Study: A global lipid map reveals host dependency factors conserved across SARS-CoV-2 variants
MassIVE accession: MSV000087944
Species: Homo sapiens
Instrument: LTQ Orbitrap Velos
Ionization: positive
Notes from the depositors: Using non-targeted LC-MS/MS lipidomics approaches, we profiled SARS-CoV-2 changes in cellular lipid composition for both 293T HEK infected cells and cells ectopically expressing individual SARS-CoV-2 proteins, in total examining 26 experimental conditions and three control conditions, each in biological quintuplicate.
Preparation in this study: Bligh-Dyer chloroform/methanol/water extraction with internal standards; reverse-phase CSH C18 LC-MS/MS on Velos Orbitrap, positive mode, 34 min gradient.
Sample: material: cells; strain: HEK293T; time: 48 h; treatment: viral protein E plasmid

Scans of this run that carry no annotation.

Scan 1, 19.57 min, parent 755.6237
186.0788=10, 185.0780=25, 184.0745=100

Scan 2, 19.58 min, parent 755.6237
696.4836=20, 695.5094=7, 572.4824=4,
186.0289=8, 185.0138=24, 184.0100=100

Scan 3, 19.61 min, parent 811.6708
811.6626=20, 794.5243=5, 769.7081=5,
768.4545=7, 753.6968=100, 752.6280=6,
714.6080=8, 627.7540=4, 605.6186=5,
529.3404=9, 528.2533=11, 207.9960=7,
185.0124=6, 184.0419=19

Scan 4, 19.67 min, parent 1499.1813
1440.1147=7, 936.5905=6, 929.5486=7,
767.5437=15, 760.5467=15, 753.6010=100,
752.7129=11, 746.5401=99

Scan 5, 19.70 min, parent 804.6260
746.6053=100, 745.6400=15, 663.4810=28,
631.6135=6, 619.5675=72, 605.5858=66,
184.0286=11

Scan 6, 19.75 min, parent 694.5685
186.0789=13, 185.0781=28, 184.0745=100

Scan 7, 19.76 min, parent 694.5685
186.0297=15, 185.0305=28, 184.0242=100

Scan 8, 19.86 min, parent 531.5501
289.3242=25, 271.3141=100, 259.3148=13

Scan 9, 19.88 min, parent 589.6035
571.6002=18, 543.4751=12, 532.0389=7,
531.4004=100, 515.8285=9, 376.7167=14

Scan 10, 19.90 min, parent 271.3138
253.2929=22, 240.2936=100, 177.1922=19,
159.1176=11, 149.0313=14, 135.1810=65,
121.1039=34, 109.1130=28

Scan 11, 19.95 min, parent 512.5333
495.5298=8, 289.3250=100, 288.3196=17,
271.3141=57, 270.3077=47, 259.3148=6,
258.3076=7, 242.2494=9

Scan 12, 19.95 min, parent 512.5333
496.7163=5, 494.7079=100, 493.7395=28,
482.5614=37, 287.3558=8, 284.3348=4,
272.3035=16, 254.9296=4, 254.2572=23,
218.2331=4, 121.1437=6

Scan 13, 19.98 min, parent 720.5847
186.0787=12, 185.0780=26, 184.0744=100

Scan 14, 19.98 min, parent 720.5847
186.0378=14, 185.0456=27, 184.0509=100

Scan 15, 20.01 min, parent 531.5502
506.2437=6, 395.2364=6, 368.9080=9,
290.1378=8, 289.3253=26, 281.2430=7,
271.3141=100, 265.2721=11, 264.2694=9,
259.3134=11, 205.8327=5, 173.9039=5,
131.8816=6, 105.0013=26

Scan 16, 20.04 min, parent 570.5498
496.5899=13, 328.3195=11, 272.2891=100,
271.3264=6, 254.2869=19, 225.1660=45,
207.2408=5, 151.1195=4, 149.1660=5,
137.0644=4, 135.0260=9, 123.1621=5,
121.1233=4

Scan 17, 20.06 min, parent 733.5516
733.5530=4, 690.5099=19, 592.5326=78,
570.5506=86, 448.2839=8, 272.2980=4,
184.0743=14, 164.0093=100, 145.9986=5,
120.9668=55

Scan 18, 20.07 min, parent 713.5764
572.5569=100, 571.5545=11, 570.5532=10

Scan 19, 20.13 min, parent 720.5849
186.0790=11, 185.0780=26, 184.0745=100

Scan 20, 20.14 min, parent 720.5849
186.0851=12, 185.1031=31, 184.0671=100

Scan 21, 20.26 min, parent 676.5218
535.5114=9, 366.2671=8, 365.2669=12,
364.2631=11, 313.2663=62, 312.2634=100,
311.2599=66, 268.2917=4, 267.2897=9,
266.2857=8, 238.2268=4, 97.1020=5

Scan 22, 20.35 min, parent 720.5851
186.0788=11, 185.0780=27, 184.0744=100

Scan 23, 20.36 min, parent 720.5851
186.0273=11, 185.0215=28, 184.0157=100

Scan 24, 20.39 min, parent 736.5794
186.0787=10, 185.0780=24, 184.0744=100

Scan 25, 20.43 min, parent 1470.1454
1411.0229=5, 919.5620=4, 918.5631=6,
750.5558=9, 749.5507=15, 748.5308=9,
736.5500=54, 735.5798=100, 734.6152=56,
733.9697=7

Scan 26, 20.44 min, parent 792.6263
774.6855=7, 734.6992=100, 733.5170=15,
651.5148=61, 607.6326=30, 606.6703=9,
184.0933=17

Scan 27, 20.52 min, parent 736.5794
186.0787=11, 185.0779=26, 184.0744=100

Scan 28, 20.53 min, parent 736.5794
186.0417=13, 185.0326=27, 184.0204=100

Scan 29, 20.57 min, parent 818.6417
760.5979=89, 677.5778=11, 633.6422=4,
578.3687=11, 184.0412=100

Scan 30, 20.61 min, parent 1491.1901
943.5863=100, 774.5858=8, 761.3979=5,
760.5509=79, 731.6110=49, 730.7685=9

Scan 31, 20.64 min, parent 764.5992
187.0822=12, 186.0788=49, 185.0780=46,
184.0744=100

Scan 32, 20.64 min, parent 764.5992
187.1081=9, 186.0049=47, 185.0025=53,
184.0177=100

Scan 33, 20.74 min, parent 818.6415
761.2439=5, 760.6215=100, 759.8187=16,
758.7316=7, 677.5985=47, 633.6326=65,
184.0903=15

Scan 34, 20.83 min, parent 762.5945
385.4023=8, 378.2530=16, 186.0352=9,
185.0377=27, 184.0069=100

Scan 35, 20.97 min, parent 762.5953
186.0788=9, 185.0780=23, 184.0745=100

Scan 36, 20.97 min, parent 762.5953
719.5699=6, 506.2775=5, 186.0296=8,
185.0360=24, 184.0246=100

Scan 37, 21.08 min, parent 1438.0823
1378.3097=33, 720.6283=42, 719.4805=30,
718.8549=97, 717.9395=24, 578.5774=100,
577.6198=46, 482.1995=29

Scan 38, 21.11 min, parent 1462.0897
744.5976=13, 718.6548=42, 604.1205=5,
603.3978=16, 577.5687=100

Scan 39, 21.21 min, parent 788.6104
186.0788=7, 185.0780=21, 184.0744=100

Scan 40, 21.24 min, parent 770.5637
629.6091=100, 628.7479=19, 627.5609=9,
184.0637=17

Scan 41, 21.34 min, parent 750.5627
186.0792=10, 185.0783=24, 184.0746=100

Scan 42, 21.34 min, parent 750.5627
732.7221=7, 707.5042=24, 706.5204=25,
663.4396=18, 626.6151=19, 625.6451=5,
609.6874=7, 607.5055=5, 387.4482=5,
364.4065=8, 359.3063=5, 186.1458=11,
185.0939=24, 184.0458=100

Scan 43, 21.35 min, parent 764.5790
387.2916=85, 378.2781=15, 361.2762=6,
280.3016=11, 184.0743=13, 121.1021=4,
102.1283=100, 95.0861=5, 93.0705=5

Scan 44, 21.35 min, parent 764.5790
746.6441=14, 663.4924=5, 404.2739=17,
387.2657=58, 378.2726=100, 361.3010=4

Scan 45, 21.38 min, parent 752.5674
734.5220=19, 611.5305=50, 390.2825=100,
389.3427=13, 364.2693=23, 363.3255=37,
184.0892=4

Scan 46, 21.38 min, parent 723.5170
680.4738=12, 625.5209=100, 608.3928=8,
603.5375=79, 599.5044=40, 577.5237=24,
552.3360=10, 459.2495=7, 186.0786=31,
185.0779=31, 184.0744=59, 146.9825=58,
133.0866=12, 120.9668=20

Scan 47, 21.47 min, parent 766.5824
723.4384=21, 707.7521=100, 625.5302=11

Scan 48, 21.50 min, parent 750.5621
721.1768=8, 707.7011=21, 691.6259=13,
663.5119=29, 652.6852=13, 626.4183=24,
609.6271=10, 462.4672=12, 387.3879=12,
364.3846=8, 359.3430=8, 186.1523=8,
185.0465=22, 184.0641=100

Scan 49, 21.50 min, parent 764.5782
387.2921=17, 378.2779=4, 359.2608=4,
186.0787=7, 185.0784=15, 184.0744=100,
146.9823=4, 102.1283=28

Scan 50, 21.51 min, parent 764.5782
746.6703=27, 734.4044=28, 663.4269=17,
640.6328=43, 623.6116=13, 462.4766=10,
406.3657=84, 404.4821=22, 392.3873=11,
387.3981=50, 378.3120=100, 359.3419=23,
186.1994=11, 184.0909=52

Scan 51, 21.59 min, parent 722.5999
186.0193=13, 185.0047=31, 184.0012=100

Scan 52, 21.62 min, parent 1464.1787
1405.2251=4, 927.7295=8, 758.6016=13,
744.6444=65, 743.8499=8, 734.5834=14,
720.6135=100

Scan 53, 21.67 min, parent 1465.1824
1407.0168=7, 929.7158=8, 903.6858=9,
760.6982=15, 746.6667=96, 745.7828=14,
744.6741=6, 734.6345=15, 722.6804=7,
721.6516=13, 720.6201=100

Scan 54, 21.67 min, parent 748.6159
705.4926=49, 607.5332=6, 186.0442=11,
185.0319=24, 184.0240=100

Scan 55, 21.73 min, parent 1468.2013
1409.1016=7, 931.7511=7, 930.7006=9,
904.6530=10, 762.5675=8, 761.6246=16,
760.6050=8, 748.5798=53, 747.5767=100,
746.5408=60, 735.5698=14, 722.6302=46,
721.5803=91, 720.5925=48

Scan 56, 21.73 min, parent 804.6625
761.5108=14, 745.5146=21, 663.5361=63,
641.5549=27, 464.3525=10, 387.2812=19,
386.2806=26, 385.2752=19, 186.0791=21,
185.0780=25, 184.0745=100, 164.0091=31,
146.9825=24, 120.9670=20

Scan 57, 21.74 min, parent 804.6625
786.5906=16, 762.5992=15, 761.4625=100,
746.6104=17, 745.6158=58, 744.8817=11,
664.5438=12, 663.5598=93, 619.5901=60,
605.5233=15, 420.3370=27, 419.2816=59,
418.3376=28, 386.3498=15

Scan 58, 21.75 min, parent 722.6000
186.0788=12, 185.0780=27, 184.0744=100

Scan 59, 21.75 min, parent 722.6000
186.0422=11, 185.0334=32, 184.0457=100

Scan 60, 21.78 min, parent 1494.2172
1435.2469=6, 931.7753=4, 930.6849=8,
762.6414=7, 761.6313=15, 760.6004=9,
748.6049=52, 747.6052=100, 746.6053=63

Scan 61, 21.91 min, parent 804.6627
786.5786=17, 663.5480=9, 523.3857=4,
415.3411=53, 390.2785=100, 292.3642=4

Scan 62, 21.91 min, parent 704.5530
366.2681=8, 365.2668=15, 364.2661=6,
341.2979=72, 340.2947=100, 339.2916=63,
315.2834=5, 314.2760=7, 267.2900=10,
266.2867=7, 184.0745=7

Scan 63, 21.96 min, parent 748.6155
186.0513=12, 185.0298=27, 184.0140=100

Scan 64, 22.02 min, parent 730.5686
712.5624=5, 392.2850=11, 391.2813=14,
390.2782=9, 341.2976=62, 340.2946=100,
339.2914=65, 293.3057=6, 292.3022=4,
184.0744=18

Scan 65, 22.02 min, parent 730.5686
712.5983=28, 392.3182=59, 391.3235=100,
390.3266=61, 341.3490=17, 340.3377=24,
339.3440=16

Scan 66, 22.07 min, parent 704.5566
686.5628=10, 563.5462=100, 394.3308=4,
393.3483=7, 392.3410=5, 366.3054=13,
365.3116=24, 364.2998=15, 341.3425=5,
340.3391=8, 339.3137=5

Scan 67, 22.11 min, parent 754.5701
736.6487=29, 711.6407=7, 710.6251=4,
695.5711=7, 613.6432=7, 394.3619=56,
393.3537=100, 392.3356=64, 363.3481=18,
362.3561=27, 361.3456=17

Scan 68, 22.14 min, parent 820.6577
762.6476=100, 761.6682=46, 760.7548=5,
679.5057=12, 635.6533=12, 184.1302=5

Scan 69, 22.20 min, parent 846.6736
788.6351=38, 661.6459=100, 184.0530=15

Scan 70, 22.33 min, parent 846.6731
788.6113=72, 705.6046=70, 661.6722=100

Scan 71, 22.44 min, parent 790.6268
186.0788=7, 185.0781=21, 184.0745=100

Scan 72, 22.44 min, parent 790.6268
747.5234=7, 506.2524=10, 441.2661=5,
186.0268=7, 185.0513=21, 184.0281=100

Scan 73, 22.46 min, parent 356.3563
337.4138=21, 327.2554=39, 293.3521=28,
283.3428=28, 274.1586=10, 209.2542=26,
189.1082=12, 132.0299=28, 117.8890=6,
106.0956=100, 95.0750=11

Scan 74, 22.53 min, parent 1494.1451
1437.8096=6, 974.8173=10, 760.6549=10,
748.5779=30, 747.4935=100, 746.0761=10,
607.7408=47, 606.6112=34, 605.6127=49

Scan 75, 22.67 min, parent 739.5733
696.6485=88, 695.6165=100, 615.6802=5,
577.6794=15, 576.6812=17, 561.7767=6,
560.7022=9, 559.6778=34, 558.6501=42,
483.4704=5, 414.3717=5, 400.3956=12,
164.1141=5

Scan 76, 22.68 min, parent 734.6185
636.5714=11, 593.5631=100, 555.4478=5,
537.4739=5, 184.0240=19

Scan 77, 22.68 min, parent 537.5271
520.2194=5, 519.4364=11, 299.3417=8,
297.2558=33, 281.2219=100, 239.2043=9,
225.1997=32, 169.1929=12, 155.1767=13,
141.0779=11, 137.1245=6, 127.1262=11,
113.0546=6, 99.1105=10

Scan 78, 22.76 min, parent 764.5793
721.5180=22, 623.5405=9, 601.5595=8,
586.5946=4, 481.2726=4, 280.2653=11,
279.2697=5, 264.2702=6, 262.2545=100,
250.2544=11, 185.0780=6, 184.0744=23,
164.0093=25, 120.9668=15

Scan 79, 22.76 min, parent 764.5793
721.5438=100, 641.7253=4, 623.6692=7,
602.6357=22, 601.5747=4, 586.6560=10,
584.5846=60, 262.2649=40, 184.0620=8

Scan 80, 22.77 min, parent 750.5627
707.5028=12, 609.5253=6, 587.5417=4,
186.0790=12, 185.0780=28, 184.0744=100,
164.0093=12, 146.9826=4, 120.9668=8

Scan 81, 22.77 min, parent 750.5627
732.7260=5, 707.4843=100, 663.5972=5,
627.5724=7, 626.6240=31, 625.6448=16,
609.4650=19, 604.6213=6, 603.6505=4,
412.3032=4, 364.3082=7, 186.1234=6,
185.0272=15, 184.0613=61

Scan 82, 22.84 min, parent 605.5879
588.5201=81, 570.6221=100, 569.8486=8,
346.3831=72, 299.2856=79

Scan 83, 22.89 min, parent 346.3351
272.2936=100, 271.2815=14, 254.2835=53,
253.2424=8, 172.2135=9, 158.1296=6,
149.0703=15, 139.0688=6, 136.0997=6,
135.0616=24, 121.0836=21, 111.0514=6,
95.0564=9, 83.0956=7

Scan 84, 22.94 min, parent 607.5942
551.3319=65, 495.2686=100, 439.2064=15,
97.1015=5, 95.0861=5

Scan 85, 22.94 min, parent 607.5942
590.6182=39, 589.6642=14, 572.6203=38,
571.6878=5, 551.2969=100, 495.4048=13,
347.3697=15, 346.3541=5, 301.3063=8,
300.2788=19, 299.3557=7

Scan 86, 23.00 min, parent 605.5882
588.6168=89, 587.6776=100, 586.8721=20,
586.1517=7, 575.6603=10, 570.6135=94,
569.7181=13, 531.6863=5, 349.3001=6,
341.3540=12, 299.2617=73, 265.2601=75,
264.2910=43, 247.3041=5

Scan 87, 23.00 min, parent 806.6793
806.6835=16, 788.5540=24, 665.4938=9,
497.3222=6, 422.3404=9, 421.3344=15,
420.3743=11, 418.2960=7, 415.3176=61,
392.2568=100, 294.2775=5

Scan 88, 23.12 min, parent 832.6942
774.5414=96, 667.0131=9, 654.6934=9,
646.5586=9, 630.2761=9, 582.3187=8,
526.8896=8, 492.3830=8, 420.8541=9,
415.3246=32, 413.4743=9, 381.6620=9,
194.9257=9, 184.0742=100

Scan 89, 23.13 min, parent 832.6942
814.7521=5, 775.7098=13, 774.6878=100,
773.6961=9, 769.6457=4, 731.5737=41,
730.6680=14, 691.5798=19, 647.7139=14,
633.6973=5, 418.4035=18, 415.3812=11

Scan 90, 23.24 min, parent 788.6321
730.6052=100, 729.7709=17, 589.5674=5,
392.3144=9, 184.0502=22

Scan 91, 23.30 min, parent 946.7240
946.7310=100, 929.4313=17, 928.5837=51,
923.8083=7, 886.5734=7, 864.6567=61,
852.8748=8, 802.6099=6, 796.8642=5,
776.5386=7, 774.7032=5, 764.7466=5,
604.6754=26, 594.7022=6
